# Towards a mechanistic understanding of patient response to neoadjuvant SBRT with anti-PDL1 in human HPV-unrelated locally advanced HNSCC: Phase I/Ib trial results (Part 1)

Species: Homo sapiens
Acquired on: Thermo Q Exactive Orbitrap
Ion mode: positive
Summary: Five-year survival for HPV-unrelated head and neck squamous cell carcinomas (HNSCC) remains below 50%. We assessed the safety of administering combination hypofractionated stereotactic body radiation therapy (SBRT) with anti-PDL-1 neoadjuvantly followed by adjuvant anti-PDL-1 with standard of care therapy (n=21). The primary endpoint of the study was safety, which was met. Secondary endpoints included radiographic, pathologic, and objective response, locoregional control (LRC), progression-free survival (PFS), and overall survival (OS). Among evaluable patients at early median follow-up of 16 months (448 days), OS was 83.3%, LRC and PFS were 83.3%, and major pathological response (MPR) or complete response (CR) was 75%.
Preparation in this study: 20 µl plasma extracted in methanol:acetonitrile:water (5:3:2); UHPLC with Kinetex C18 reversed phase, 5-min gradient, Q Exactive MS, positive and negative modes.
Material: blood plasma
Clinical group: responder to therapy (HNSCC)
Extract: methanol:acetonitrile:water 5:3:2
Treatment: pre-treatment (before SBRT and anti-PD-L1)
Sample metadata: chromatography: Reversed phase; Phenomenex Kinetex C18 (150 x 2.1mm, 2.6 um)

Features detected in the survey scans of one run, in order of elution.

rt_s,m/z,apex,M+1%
35,742.839,2.8e5,-
35,292.914,2.6e5,-
35,810.826,2.5e5,-
35,662.852,2.5e5,-
35,278.893,1.9e5,-
35,115.087,1.6e5,-
35,118.984,1.4e5,-
35,224.927,1.3e5,-
35,412.094,9.1e4,-
36,748.855,3.2e5,-
36,309.130,2.9e5,-
36,304.895,2.8e5,-
36,816.843,2.7e5,-
36,420.885,2.4e5,-
36,597.874,2.2e5,-
36,542.927,2.1e5,-
36,759.852,1.9e5,-
36,610.914,1.8e5,-
36,678.901,1.6e5,-
36,827.840,1.5e5,-
36,952.818,1.4e5,-
36,268.961,1.3e5,-
36,488.872,1.3e5,-
36,508.858,1.1e5,-
36,135.053,8.9e4,-
36,129.102,8.1e4,-
36,971.803,2.7e5,-
36,937.810,2.3e5,-
36,700.356,2.0e5,-
36,734.350,1.7e5,-
36,531.013,1.7e5,-
36,575.105,1.6e5,-
36,836.330,1.5e5,-
36,463.026,1.4e5,-
36,139.497,1.3e5,-
36,775.828,1.3e5,-
36,624.846,1.2e5,-
36,861.834,1.2e5,-
36,395.039,1.2e5,-
36,516.998,1.1e5,-
36,741.834,1.1e5,-
36,792.862,1.1e5,-
36,904.318,1.0e5,-
36,707.840,1.0e5,-
36,882.863,9.8e4,-
36,245.048,9.7e4,-
36,962.830,7.6e4,-
36,903.816,2.9e5,-
36,132.987,2.5e5,-
36,161.128,2.1e5,-
36,746.889,1.4e5,-
36,938.311,1.0e5,-
36,731.841,9.9e4,-
36,268.028,8.8e4,-
37,633.149,3.3e5,52
37,155.079,3.2e5,-
37,337.075,3.2e5,-
37,301.141,3.2e5,-
37,185.042,3.1e5,-
37,110.072,2.3e5,-
37,188.176,2.1e5,-
37,313.035,2.1e5,-
37,711.352,1.8e5,82
37,259.064,1.8e5,-
37,336.015,1.7e5,-
37,355.057,1.6e5,-
37,758.869,1.6e5,-
37,263.056,1.5e5,-
37,724.876,1.4e5,-
37,690.882,1.4e5,-
37,380.898,1.4e5,-
37,677.358,1.3e5,-
37,157.080,1.3e5,-
37,814.875,1.2e5,-
37,187.013,1.2e5,-
37,108.949,1.2e5,-
37,82.027,1.2e5,-
37,599.001,1.1e5,-
37,195.099,1.1e5,-
37,760.820,1.0e5,-
37,487.109,9.6e4,-
37,950.851,9.1e4,-
37,209.115,8.6e4,-
37,860.850,8.5e4,-
37,635.377,3.4e5,-
37,779.339,2.2e5,-
37,601.383,2.1e5,44
37,649.123,2.0e5,-
37,608.869,1.9e5,-
37,745.346,1.9e5,66
37,813.332,1.9e5,-
37,915.314,1.8e5,-
37,847.325,1.7e5,94
37,192.074,1.1e5,-
37,820.818,1.1e5,-
37,255.120,1.1e5,-
37,214.056,9.9e4,-
37,826.856,8.7e4,-
37,286.951,8.5e4,-
37,651.122,6.7e4,-
37,258.899,2.2e5,-
37,189.134,2.0e5,-
37,122.925,1.2e5,-
37,176.936,9.8e4,-
37,171.063,9.1e4,-
38,459.940,3.3e5,-
38,391.952,1.8e5,-
38,595.914,1.8e5,-
38,731.889,1.6e5,-
38,489.951,1.2e5,-
38,421.963,1.1e5,-
38,353.976,1.1e5,-
38,802.926,3.4e5,-
38,473.956,3.4e5,-
38,305.960,3.0e5,-
38,475.002,2.8e5,-
38,405.968,2.6e5,-
38,527.927,2.4e5,-
38,768.933,2.3e5,-
38,207.014,2.2e5,-
38,281.009,2.0e5,-
38,312.999,1.9e5,-
38,337.981,1.9e5,-
38,541.942,1.8e5,-
38,367.991,1.8e5,-
38,298.052,1.7e5,-
38,609.930,1.7e5,-
38,300.988,1.6e5,-
38,435.979,1.6e5,-
38,306.976,1.4e5,-
38,218.001,1.3e5,-
38,323.965,1.0e5,-
38,280.092,1.0e5,-
38,155.043,3.3e5,-
38,101.071,3.2e5,-
38,308.954,3.2e5,-
38,133.061,3.0e5,-
38,214.006,2.7e5,-
38,137.071,2.6e5,-
38,427.079,2.3e5,-
38,152.022,2.2e5,-
38,281.993,2.1e5,-
38,288.054,2.0e5,-
38,170.042,2.0e5,-
38,241.008,1.9e5,-
38,232.017,1.9e5,-
38,284.995,1.8e5,-
38,332.080,1.6e5,-
38,202.006,1.6e5,-
38,237.973,1.6e5,-
38,171.076,1.4e5,-
38,187.991,1.2e5,-
38,320.034,7.1e4,-
39,265.023,3.5e5,-
39,263.013,3.4e5,-
39,205.068,3.1e5,-
39,175.058,2.4e5,-
39,280.995,2.4e5,-
39,146.081,2.0e5,-
39,207.024,1.9e5,-
39,371.041,1.8e5,-
39,130.526,1.6e5,-
39,473.085,1.6e5,-
39,287.005,1.5e5,-
39,249.045,1.4e5,-
39,171.552,1.4e5,-
39,88.040,1.4e5,-
39,354.992,1.0e5,-
39,519.090,1.0e5,-
39,294.003,9.2e4,-
39,160.964,8.9e4,-
39,143.050,8.5e4,-
39,298.101,2.9e5,-
39,179.048,2.9e5,-
39,139.531,2.5e5,-
39,315.066,2.2e5,-
39,126.055,2.0e5,-
39,89.507,1.7e5,-
39,115.038,1.6e5,-
39,328.998,1.3e5,-
39,248.999,1.2e5,-
39,99.044,1.1e5,-
39,414.045,8.0e4,-
39,121.072,3.0e5,-
39,141.066,1.6e5,-
39,181.008,1.1e5,-
39,349.110,8.1e4,-
40,229.118,2.7e5,-
40,199.988,1.7e5,-
40,175.108,1.3e5,-
40,186.956,1.2e5,-
40,189.123,3.4e5,-
40,333.115,3.0e5,-
40,170.033,3.0e5,-
40,172.133,2.9e5,-
40,259.005,2.7e5,-
40,210.062,2.7e5,-
40,119.084,2.4e5,-
40,219.097,2.4e5,-
40,245.077,2.1e5,-
